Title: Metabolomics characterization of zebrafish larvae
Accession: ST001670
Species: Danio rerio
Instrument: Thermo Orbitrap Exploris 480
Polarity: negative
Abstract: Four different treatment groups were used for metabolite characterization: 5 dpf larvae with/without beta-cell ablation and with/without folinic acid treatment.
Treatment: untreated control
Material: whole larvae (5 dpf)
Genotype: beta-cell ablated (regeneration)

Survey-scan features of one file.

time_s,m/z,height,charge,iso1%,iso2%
371,296.100,4.7e5,1,11,-
371,168.060,4.5e5,-,-,-
371,264.107,4.2e5,-,-,-
371,134.895,4.0e5,-,-,-
371,539.250,2.6e5,1,30,-
371,212.050,1.9e5,-,-,-
371,176.039,1.7e5,-,-,-
371,246.992,1.6e5,-,-,-
371,93.021,1.4e5,-,-,-
371,136.892,1.3e5,-,-,-
371,201.088,1.2e5,-,-,-
371,300.040,1.2e5,-,-,-
371,109.986,1.1e5,-,-,-
371,100.934,9.3e4,-,-,-
371,118.016,6.9e4,-,-,-
371,209.104,6.8e4,-,-,-
371,143.035,6.6e4,-,-,-
371,359.125,6.5e4,-,-,-
372,326.074,5.4e5,1,11,12
372,205.035,4.7e5,-,-,-
372,537.234,4.4e5,1,28,-
372,88.040,3.4e5,-,-,-
372,281.099,2.6e5,-,-,-
372,353.162,2.4e5,2,42,-
372,286.090,2.1e5,-,-,-
372,446.238,1.9e5,-,-,-
372,457.269,1.8e5,-,-,-
372,328.056,1.5e5,-,-,-
372,334.134,1.4e5,-,-,-
372,321.109,1.3e5,-,-,-
372,266.104,1.3e5,-,-,-
372,244.100,1.2e5,-,-,-
372,271.082,1.0e5,-,-,-
372,316.121,9.5e4,-,-,-
372,241.999,8.7e4,-,-,-
372,707.332,8.4e4,-,-,-
372,211.109,7.5e4,-,-,-
372,404.120,6.8e4,-,-,-
372,381.153,6.1e4,-,-,-
372,200.986,4.9e5,-,-,-
372,226.124,3.5e5,-,-,-
372,212.023,3.4e5,-,-,-
372,215.997,3.4e5,-,-,-
372,221.067,2.5e5,-,-,-
372,627.374,2.3e5,1,40,-
372,404.138,2.1e5,1,30,-
372,146.082,2.1e5,-,-,-
372,219.101,1.9e5,-,-,-
372,215.056,1.6e5,-,-,-
372,333.634,1.5e5,-,-,-
372,328.151,1.4e5,-,-,-
372,230.135,1.3e5,-,-,-
372,266.009,1.2e5,-,-,-
372,295.140,1.2e5,-,-,-
372,410.130,1.0e5,-,-,-
372,364.118,1.0e5,-,-,-
372,445.136,9.8e4,-,-,-
372,316.080,8.9e4,-,-,-
372,231.018,7.2e4,-,-,-
372,150.994,6.9e4,-,-,-
372,134.008,6.3e4,-,-,-
373,565.200,5.6e5,1,27,-
373,341.037,4.9e5,-,-,-
373,119.035,4.3e5,-,-,-
373,152.996,4.0e5,-,-,-
373,287.125,3.5e5,-,-,-
373,284.125,3.5e5,-,-,-
373,167.079,2.7e5,-,-,-
373,236.035,2.7e5,-,-,-
373,379.172,2.5e5,-,-,-
373,385.572,2.3e5,-,-,-
373,207.087,2.2e5,-,-,-
373,575.227,2.2e5,-,-,-
373,180.082,1.8e5,-,-,-
373,625.359,1.7e5,1,23,-
373,156.006,1.6e5,-,-,-
373,251.113,1.6e5,-,-,-
373,316.043,1.6e5,-,-,-
373,231.099,1.4e5,-,-,-
373,288.098,1.3e5,-,-,-
373,414.077,1.3e5,-,-,-
373,260.096,1.3e5,-,-,-
373,385.070,1.2e5,-,-,-
373,237.055,1.2e5,-,-,-
373,314.056,9.9e4,-,-,-
373,159.041,8.0e4,-,-,-
373,144.067,7.4e4,-,-,-
373,339.166,7.3e4,-,-,-
373,322.060,7.2e4,-,-,-
373,494.254,7.2e4,-,-,-
373,217.072,7.1e4,-,-,-
373,311.089,6.9e4,-,-,-
373,92.048,6.7e4,-,-,-
373,159.066,6.1e4,-,-,-
373,493.146,5.9e4,-,-,-
374,145.014,5.3e5,-,-,-
374,403.162,4.8e5,1,17,-
374,446.014,4.2e5,1,26,-
374,328.045,3.8e5,-,-,-
374,362.084,3.4e5,-,-,-
374,198.034,3.1e5,-,-,-
374,538.117,3.0e5,-,-,-
374,290.034,2.9e5,-,-,-
374,154.044,2.8e5,-,-,-
374,174.077,2.7e5,-,-,-
374,169.081,2.7e5,-,-,-
374,278.070,2.5e5,-,-,-
374,147.030,2.5e5,-,-,-
374,282.084,2.3e5,-,-,-
374,216.999,2.2e5,-,-,-
374,342.060,2.1e5,-,-,-
374,77.016,1.9e5,-,-,-
374,209.012,1.9e5,-,-,-
374,202.074,1.9e5,-,-,-
374,214.029,1.6e5,-,-,-
374,276.091,1.6e5,-,-,-
374,242.187,1.5e5,-,-,-
374,301.056,1.5e5,-,-,-
374,305.018,1.4e5,-,-,-
374,481.749,1.4e5,2,94,-
374,130.051,1.4e5,-,-,-
374,176.056,1.3e5,-,-,-
374,551.111,1.2e5,-,-,-
374,532.124,9.5e4,-,-,-
374,344.157,8.6e4,-,-,-
374,196.029,8.4e4,-,-,-
374,236.015,8.4e4,-,-,-
374,414.138,8.0e4,-,-,-
374,154.062,7.8e4,-,-,-
374,752.200,7.7e4,-,-,-
374,185.082,6.6e4,-,-,-
374,266.070,6.4e4,-,-,-
374,194.997,6.3e4,-,-,-
374,85.004,6.4e5,-,-,-
374,529.128,4.7e5,1,23,-
374,75.009,4.1e5,-,-,-
374,116.035,3.8e5,-,-,-
374,305.045,3.0e5,-,-,-
374,137.036,2.9e5,-,-,-
374,154.966,2.8e5,-,-,-
374,163.061,2.3e5,-,-,-
374,96.020,2.3e5,-,-,-
374,171.030,2.1e5,-,-,-
374,702.259,2.1e5,-,-,-
374,187.072,2.0e5,-,-,-
374,455.131,1.9e5,-,-,-
374,293.081,1.8e5,-,-,-
374,153.086,1.7e5,-,-,-
374,159.030,1.7e5,-,-,-
374,144.006,1.5e5,-,-,-
374,267.073,1.3e5,-,-,-
374,370.120,1.3e5,-,-,-
374,142.051,1.2e5,-,-,-
374,80.002,1.1e5,-,-,-
374,171.041,1.1e5,-,-,-
374,144.030,9.9e4,-,-,-
374,492.110,9.6e4,-,-,-
374,96.960,8.4e4,-,-,-
375,183.029,6.7e5,-,-,-
375,215.104,4.2e5,-,-,-
375,538.202,3.8e5,-,-,-
375,95.025,2.8e5,-,-,-
375,165.005,2.7e5,-,-,-
375,365.071,2.3e5,-,-,-
375,211.001,2.1e5,-,-,-
375,216.018,2.0e5,-,-,-
375,391.139,1.9e5,-,-,-
375,316.069,1.3e5,-,-,-
375,134.036,1.2e5,-,-,-
375,446.097,1.2e5,-,-,-
375,397.245,7.9e4,-,-,-
375,223.082,7.1e4,-,-,-
375,150.971,7.0e4,-,-,-
375,457.115,6.9e4,-,-,-
375,487.217,6.3e4,-,-,-
375,320.100,6.2e4,-,-,-
375,444.066,6.2e4,-,-,-
375,264.035,6.1e4,-,-,-
376,85.030,4.4e5,-,-,-
376,217.083,4.2e5,-,-,-
376,300.193,2.9e5,-,-,-
376,387.053,2.8e5,-,-,-
376,179.056,2.7e5,-,-,-
376,178.026,2.1e5,-,-,-
376,199.072,2.1e5,-,-,-
376,544.128,2.0e5,-,-,-
376,194.049,1.8e5,-,-,-
376,283.069,1.4e5,-,-,-
376,588.143,1.3e5,-,-,-
376,74.025,1.1e5,-,-,-
376,163.025,1.1e5,-,-,-
376,203.964,1.1e5,-,-,-
376,265.119,1.0e5,-,-,-
376,242.078,8.8e4,-,-,-
376,441.272,8.0e4,-,-,-
376,302.212,7.9e4,-,-,-
376,250.019,7.6e4,-,-,-
376,157.026,7.2e4,-,-,-
376,162.023,6.6e4,-,-,-
376,259.013,5.6e5,-,-,-
